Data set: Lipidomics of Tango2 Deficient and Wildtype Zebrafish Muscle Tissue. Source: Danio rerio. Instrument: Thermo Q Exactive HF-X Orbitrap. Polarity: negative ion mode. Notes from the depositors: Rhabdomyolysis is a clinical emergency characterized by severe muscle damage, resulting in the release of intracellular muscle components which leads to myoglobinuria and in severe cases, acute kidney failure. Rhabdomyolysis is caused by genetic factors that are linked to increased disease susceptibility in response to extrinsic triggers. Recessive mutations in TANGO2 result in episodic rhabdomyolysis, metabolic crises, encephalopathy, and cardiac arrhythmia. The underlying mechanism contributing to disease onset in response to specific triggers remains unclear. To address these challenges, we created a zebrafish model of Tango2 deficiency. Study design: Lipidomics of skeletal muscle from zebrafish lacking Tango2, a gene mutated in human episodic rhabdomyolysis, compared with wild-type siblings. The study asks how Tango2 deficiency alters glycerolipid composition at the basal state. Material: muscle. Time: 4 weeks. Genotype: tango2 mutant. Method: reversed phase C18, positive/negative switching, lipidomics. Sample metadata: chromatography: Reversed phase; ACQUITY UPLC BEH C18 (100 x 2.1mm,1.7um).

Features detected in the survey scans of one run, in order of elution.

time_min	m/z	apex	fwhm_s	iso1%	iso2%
10.26	1462.0306	2.5e6	5	-	-
10.26	1277.0590	2.4e6	5	-	-
10.26	1477.1057	2.0e6	6	-	-
10.26	814.5041	1.9e6	6	64	-
10.26	265.1481	1.8e6	23	-	-
10.26	418.2735	1.4e6	6	-	-
10.26	590.4938	1.3e6	6	-	-
10.26	745.6132	1.1e6	8	-	-
10.26	796.5168	9.2e5	23	-	-
10.26	843.0655	7.8e5	11	-	-
10.26	293.1793	7.6e5	8	-	-
10.28	895.5740	5.3e6	7	64	-
10.28	1498.0887	4.7e6	6	91	-
10.28	528.5285	3.6e6	6	-	-
10.28	574.5342	3.3e6	7	-	-
10.28	266.2495	2.6e6	5	-	-
10.28	592.5309	1.8e6	5	-	-
10.28	462.3003	1.4e6	7	-	-
10.30	1600.1554	5.6e6	7	111	61
10.30	1524.1062	5.0e6	10	77	48
10.30	1544.1079	3.5e6	8	101	-
10.30	522.4908	2.6e6	7	-	-
10.30	1461.0769	2.4e6	5	-	-
10.30	1620.1231	2.4e6	7	61	-
10.30	279.2333	1.3e6	7	-	-
10.30	419.2577	1.2e6	16	-	-
10.30	1485.0803	8.9e5	5	-	-
10.30	648.0481	8.5e5	8	-	-
10.32	1486.0895	5.2e6	7	-	-
10.32	1550.1181	5.2e6	10	-	-
10.32	437.4008	3.6e6	6	35	-
10.32	1606.1174	3.2e6	8	91	92
10.32	568.4950	2.7e6	5	-	-
10.32	1507.0942	1.7e6	6	101	-
10.32	688.5506	1.5e6	8	-	-
10.32	1627.1728	1.3e6	6	-	-
10.32	782.5001	9.7e5	17	-	-
10.34	798.5401	4.3e6	8	-	-
10.34	799.5502	4.0e6	8	-	-
10.34	677.4361	1.6e6	5	-	-
